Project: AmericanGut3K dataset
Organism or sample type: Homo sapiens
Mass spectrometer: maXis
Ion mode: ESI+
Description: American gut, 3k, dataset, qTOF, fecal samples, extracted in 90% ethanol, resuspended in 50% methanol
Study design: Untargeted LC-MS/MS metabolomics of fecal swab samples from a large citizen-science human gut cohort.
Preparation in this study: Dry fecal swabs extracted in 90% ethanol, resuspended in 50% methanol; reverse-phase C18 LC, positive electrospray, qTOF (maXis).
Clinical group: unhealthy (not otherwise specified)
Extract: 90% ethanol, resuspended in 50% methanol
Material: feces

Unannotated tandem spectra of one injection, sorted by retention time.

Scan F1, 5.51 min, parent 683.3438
INTENSE, > 40 % | 371.1634,357.1467
MODERATE, 10–40 % | 358.1506,681.3027,680.4589,372.1653
FAINT, ≤ 10 % | 679.4882,681.4457,144.0786,444.2526,155.1337,312.2221,197.1019,212.1410,623.3215,200.0468,209.1226,269.2017,362.1985,519.2589,232.1298,353.1297,215.1046,175.0996,351.1840,359.1347,392.1457,137.0801,228.2046,309.2463,77.0407,171.1376,481.0540,389.1737,680.1724,565.2905

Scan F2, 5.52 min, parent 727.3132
INTENSE, > 40 % | 727.3189,725.3402
MODERATE, 10–40 % | 667.3010,668.2990,693.4927,665.3303,323.2590,605.2982,283.2147,404.2434,371.1640,133.0841,639.1631,464.2559,225.1768,403.2491,488.7288
FAINT, ≤ 10 % | 607.3146,294.1011,368.1909,606.2915,133.1034,425.2584,711.4808,357.1441,95.0861,286.0603,319.1386,644.0415,717.4031,217.1906,585.3807,132.9566,195.1063,552.2886,666.3420

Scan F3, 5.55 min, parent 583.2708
INTENSE, > 40 % | 583.2766,581.2924
MODERATE, 10–40 % | 523.2593
FAINT, ≤ 10 % | 521.2748,463.2249,219.1218,524.2416,401.2264,461.2525,403.2005,131.0864,159.1192,160.1233,85.1027,319.2332,344.1862,142.9384,544.8272,96.0577,197.0322,307.1577,404.2093,83.0122,89.0618,147.0837,132.0881,450.1801,101.0665,244.1673,402.2411,465.3498,531.3779,255.1427,261.1871,263.2324,554.0275

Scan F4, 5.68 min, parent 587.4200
INTENSE, > 40 % | 199.1702
MODERATE, 10–40 % | 569.3911,587.4201,200.1730
FAINT, ≤ 10 % | 570.3921,133.0862,89.0615,177.1127,571.3949,331.2470,419.2269

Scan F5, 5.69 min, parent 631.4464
INTENSE, > 40 % | 199.1699
MODERATE, 10–40 % | 631.4456,200.1736
FAINT, ≤ 10 % | 613.4153,133.0870,89.0609,614.4194,463.2506,177.1121,201.1773

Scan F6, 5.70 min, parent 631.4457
INTENSE, > 40 % | 199.1699
MODERATE, 10–40 % | 631.4459,200.1733,613.4119
FAINT, ≤ 10 % | 133.0874,89.0611,614.4208,177.1141,201.1755,463.2518,243.1947,155.1440

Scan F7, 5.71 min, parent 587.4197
INTENSE, > 40 % | 199.1701
MODERATE, 10–40 % | 569.3898,200.1729,587.4228
FAINT, ≤ 10 % | 570.3950,89.0607,133.0875,201.1761,571.3936,177.1108

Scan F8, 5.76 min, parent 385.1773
INTENSE, > 40 % | 385.1784
MODERATE, 10–40 % | 342.2124,383.2649
FAINT, ≤ 10 % | 126.0655,364.1545,374.7980,121.0660,383.2874,369.2385,369.2993,148.1179,312.9430,258.9925,279.0944,366.3147,360.2008

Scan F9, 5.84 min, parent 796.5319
INTENSE, > 40 % | 793.4841,177.1163,131.0790,777.4578,89.0602,229.1915,555.7938,403.2287,550.3123,573.4666,613.8536,298.1241,117.0918,353.2435,634.2609,578.3079
MODERATE, 10–40 % | 153.1282,794.4682,355.7492,439.2422,469.2047,557.4060,624.3179,634.9807,755.3718,759.9754,155.1016,372.1697,620.2348,696.4960,740.7231,401.3036,454.2229,485.1924,750.3693,219.0306

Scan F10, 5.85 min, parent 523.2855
INTENSE, > 40 % | 203.1819,465.2454,405.2264,403.2488,521.2667,147.1215
MODERATE, 10–40 % | 343.2304,95.0827,200.1727,443.2670,119.0879,121.1044,264.2170,199.1699,93.0722,261.2159,263.1908,149.0961,342.1933,346.1963,415.1853,353.2183,501.1851,301.1741,345.1977,178.1170,181.0798,404.2734,521.3750,363.1678,435.2028,149.1236,269.2241,344.7223,444.2491,109.1053

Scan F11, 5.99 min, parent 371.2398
INTENSE, > 40 % | 371.2409
FAINT, ≤ 10 % | 313.2397,119.0894,154.1341,285.0067,235.2058,369.2899,186.0257,97.0610,353.2621,147.0867,346.2013,189.1623,179.1490,300.8930,291.1845

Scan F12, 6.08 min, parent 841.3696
INTENSE, > 40 % | 839.4297,781.3625,721.3389,759.5432,839.4870
MODERATE, 10–40 % | 171.1183,482.3039,541.2798,145.1248,837.4157,197.1362,761.3710,782.3368,602.2947,167.0841,209.1362,685.5085,780.3795,143.0863,216.1434,173.1322,481.2626,292.0414,702.3906,265.8081,365.2462,211.1533,247.2066,341.1977,198.1423,239.1521,241.1584,297.2560,358.7157,530.2894,722.3568

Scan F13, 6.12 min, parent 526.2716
INTENSE, > 40 % | 526.2744,203.1830,465.2466
MODERATE, 10–40 % | 405.2271,147.1186,523.2803,204.1834,161.1308,524.2872,345.2072,121.1024,466.2576,133.0880,137.1340
FAINT, ≤ 10 % | 343.2315,135.1181,145.1007,517.9667,167.0942,221.1917,89.0622,489.3572,147.0764,185.1301,199.1609,435.2014,162.1392,206.9998,403.2472,441.5209,212.1355,311.2155,406.2117,433.2073,201.1847,82.0752

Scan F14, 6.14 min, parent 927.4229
INTENSE, > 40 % | 927.4243
MODERATE, 10–40 % | 925.4417,925.5626,867.3941
FAINT, ≤ 10 % | 102.0702,137.0915,868.4001,567.2990,865.4266,224.1610,924.4297,306.2309,923.4836,223.1482,365.2556,165.0715,693.2346,687.3369,807.3758,227.1891,220.7460,235.1455,869.1765,629.3275,241.2179,89.0599,147.1286,586.4866,735.9390,747.3458,925.3610,565.3279,823.3917,381.2263,817.8231,860.5383

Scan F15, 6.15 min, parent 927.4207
INTENSE, > 40 % | 927.4228
MODERATE, 10–40 % | 925.4435,867.4077
FAINT, ≤ 10 % | 923.4645,305.2245,747.3599,525.2889,133.0907,868.4120,171.1193,925.5459,169.1029,249.1709,89.0624,426.2667,161.1341,909.5453,173.1349,683.4067,852.9595,244.2204,227.1024,627.3245,447.2506,508.2809,823.9557,595.3741,918.0715,923.0840,507.1461,685.3702,749.4709,924.0729,924.4076,924.4843,925.5955

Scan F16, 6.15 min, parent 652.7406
INTENSE, > 40 % | 652.7368,133.0888,89.0616,645.0688,177.1129,651.0847,87.0460,650.7523,247.2098,232.1277
MODERATE, 10–40 % | 147.0790,80.0565,276.1550,155.1015,647.0613,645.3795,85.1034,407.2016,265.1683,307.2643,189.0389,333.2188,210.1169,131.0868,333.7175,495.2576,291.2285,251.1728,262.1344,507.2695,626.8306,165.0396,271.2083,291.1873,247.7970,301.8404

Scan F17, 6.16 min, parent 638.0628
INTENSE, > 40 % | 89.0618,133.0877,177.1146,638.0587,636.4014
MODERATE, 10–40 % | 247.2052,636.0638,291.2325,221.1372,630.3923,635.4013,632.0427,87.0439,144.0777,80.0567,134.0914,632.7200,121.0668,168.1073,631.0701,85.1039,635.3344,636.3447,276.1533,309.1912,353.2109,590.3455,630.7252,210.1194,254.1422,632.3701,335.2543,296.1967,199.0932,495.2614,127.1532

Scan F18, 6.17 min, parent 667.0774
INTENSE, > 40 % | 667.0778,133.0875,665.4174,177.1128
MODERATE, 10–40 % | 89.0612,291.2335,221.1401,166.0921,85.1022,188.1009,127.1496,144.0765,199.1275,660.0782,121.0662,451.2258,243.1547,595.3340,247.2034,399.2453,660.7492,664.3987,664.0991,661.7354,131.0709,308.2670,254.1504,161.1139,175.0967,227.2020,297.2430,219.1273

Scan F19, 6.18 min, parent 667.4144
INTENSE, > 40 % | 667.4089,665.4266,133.0873,665.7604,89.0619,177.1126
MODERATE, 10–40 % | 166.0907,221.1379,660.0869,451.2283,355.2283,188.1035,291.2307,659.7507,247.2091,661.3939,199.1269,232.1317,662.0678,407.2054,661.7330,121.0655,276.1559,85.1043
FAINT, ≤ 10 % | 87.0474,495.2525,124.0808,342.1985,243.1511,175.0974,127.1490,660.4233,311.2049,210.1153,265.1656,155.1021

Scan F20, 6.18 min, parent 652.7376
INTENSE, > 40 % | 652.7327,133.0873,89.0610,650.7450,177.1127
MODERATE, 10–40 % | 651.0847,221.1368,166.0911,85.1040,407.2048,210.1194,291.2326,87.0452,146.0977,645.0898,647.0564,247.2059,232.1297,645.7529,124.0799,121.0657,102.0678,525.2935,175.0982,117.0925,451.2322,144.0808,645.4023,495.2488,309.1827
FAINT, ≤ 10 % | 254.1448,355.2254,646.0750,127.1489,647.7286,647.3823

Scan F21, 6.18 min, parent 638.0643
INTENSE, > 40 % | 638.0602,89.0618,133.0869,636.0726,177.1130,636.4052
MODERATE, 10–40 % | 247.2085,85.1034,221.1389,291.2322,407.2029,232.1330,127.1497,451.2322,121.0659,87.0459,155.0990,102.0690,254.1409,265.1647,124.0827,210.1201,144.0766,630.3962,168.1093,276.1581,161.1201,632.3844,188.1014,117.0937
FAINT, ≤ 10 % | 634.7576,311.1978,166.0913,635.3870

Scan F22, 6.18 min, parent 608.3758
INTENSE, > 40 % | 133.0870,608.3754,89.0614
MODERATE, 10–40 % | 85.1034,232.1289,221.1389,177.1136,291.2331,166.0900,188.1061,87.0477,121.0660,127.1508,210.1157,606.7172,451.2299,265.1682,227.2016,603.0355,495.2601,243.1530,309.1925,144.0792,254.1450,333.2193,539.2845,601.3784,276.1570,602.6934,131.0707,603.3668,551.2921,407.1979,247.2068
FAINT, ≤ 10 % | 599.7232,146.0936

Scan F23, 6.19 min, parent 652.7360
INTENSE, > 40 % | 89.0622,652.7324,133.0873,651.0816,650.7470
MODERATE, 10–40 % | 177.1110,247.2045,166.0906,144.0780,291.2348,451.2355,221.1369,647.0579,87.0467,210.1164,188.1051,276.1579,165.0930,333.2153,495.2532,646.7152,190.1247,311.2078,407.2095,127.1477,645.3984,227.1979,131.0718,175.0986,647.7219,243.1466
FAINT, ≤ 10 % | 363.1739,645.0684,419.2252,124.0842,146.0927

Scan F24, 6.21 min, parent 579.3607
INTENSE, > 40 % | 133.0868,89.0610,177.1132,579.3563,210.1176
MODERATE, 10–40 % | 85.1035,121.0655,247.2063,291.2313,199.1250,127.1502,144.0775,221.1380,165.0913,227.2006,451.2331,407.2039,166.0890,577.3711,232.1332,572.0263,333.2181,276.1548,124.0817,155.1003,175.0986,311.2049,146.0947,571.7014,87.0471,134.0921,577.7003,452.2343,243.1504,102.0690,495.2610

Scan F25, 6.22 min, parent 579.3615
INTENSE, > 40 % | 133.0870,89.0613,177.1132,579.3563,85.1028
MODERATE, 10–40 % | 221.1408,166.0907,144.0780,291.2307,127.1487,121.0665,210.1167,247.2053,573.3491,407.2043,87.0452,254.1408,451.2313,188.1053,155.0995,577.3716,165.0924,134.0904,276.1562,199.1238,571.6964,333.2213,495.2566,102.0683,577.7007,227.2015,289.1880,124.0832,572.0352,355.2291,573.6751

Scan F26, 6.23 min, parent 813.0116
INTENSE, > 40 % | 813.0125
MODERATE, 10–40 % | 811.0364,810.5319,133.0875,227.2020,89.0615,247.2066,177.1122,291.2316,221.1376
FAINT, ≤ 10 % | 121.0658,166.0901,407.2079,804.4984,175.0963,131.0722,87.0467,265.1653,85.1035,127.1499,243.1517,451.2296,287.1793,144.0783,102.0717,287.1394,375.2046,752.9324,495.2520,165.0910,309.2003,802.0217,539.2777,802.5213,243.1198,363.1797

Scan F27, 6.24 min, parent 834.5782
INTENSE, > 40 % | 227.2014,834.5788
MODERATE, 10–40 % | 228.2046
FAINT, ≤ 10 % | 133.0867,89.0618,177.1127,832.5483,817.5565,833.0437,818.5582,639.3543,291.2306,175.0948,221.1370,229.2076,87.0456

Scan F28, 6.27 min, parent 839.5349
INTENSE, > 40 % | 839.5343
FAINT, ≤ 10 % | 227.2017,228.2048,835.5842,836.5840,837.5007,838.0052,133.0878,229.2080,89.0621,639.3609,837.5902

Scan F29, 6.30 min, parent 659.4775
INTENSE, > 40 % | 227.2013
MODERATE, 10–40 % | 659.4780,228.2049,641.4480
FAINT, ≤ 10 % | 133.0874,89.0615,642.4512,177.1129,463.2529,229.2069,597.4209,271.2259,643.4562

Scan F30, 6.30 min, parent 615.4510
INTENSE, > 40 % | 227.2012
MODERATE, 10–40 % | 228.2047,615.4506,597.4219
FAINT, ≤ 10 % | 133.0872,89.0616,598.4264,177.1123,419.2268,229.2080,599.4294
